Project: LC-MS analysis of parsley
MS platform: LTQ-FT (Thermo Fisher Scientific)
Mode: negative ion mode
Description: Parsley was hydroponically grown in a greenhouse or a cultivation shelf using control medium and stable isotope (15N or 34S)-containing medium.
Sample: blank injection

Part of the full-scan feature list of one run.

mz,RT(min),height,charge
552.4890,81.33,1.3e3,-
441.9946,81.33,1.0e3,-
356.4479,81.33,8.3e2,-
502.2804,81.38,1.2e3,1
315.7219,81.38,8.7e2,-
690.6223,81.43,1.9e3,-
581.5584,81.43,1.6e3,-
380.2809,81.43,1.6e3,-
442.0009,81.43,1.5e3,-
480.4217,81.43,1.3e3,-
502.2732,81.43,9.1e2,-
581.5770,81.49,3.4e3,-
649.9969,81.49,3.0e3,-
407.2659,81.49,2.5e3,-
480.4353,81.49,2.3e3,-
736.6620,81.49,2.0e3,-
552.4998,81.49,2.0e3,-
356.4551,81.49,1.3e3,-
409.2611,81.49,1.2e3,-
381.0379,81.49,1.2e3,-
334.8522,81.49,1.1e3,-
849.9958,81.54,1.3e3,-
789.2867,81.54,1.0e3,-
650.0074,81.59,3.2e3,-
299.2231,81.59,1.3e3,-
341.1961,81.59,1.0e3,-
1381.2142,81.65,1.8e3,-
1104.9912,81.65,1.5e3,-
1227.7515,81.65,9.3e2,-
480.4475,81.80,2.7e3,-
526.2047,81.80,2.7e3,-
442.0140,81.80,1.3e3,-
1381.2331,81.85,1.5e3,-
356.4593,81.85,1.2e3,-
381.0426,81.85,1.2e3,-
334.8572,81.85,1.2e3,-
581.5847,81.90,3.5e3,-
526.1959,81.90,3.3e3,-
613.8941,81.90,2.4e3,-
480.4410,81.90,2.4e3,-
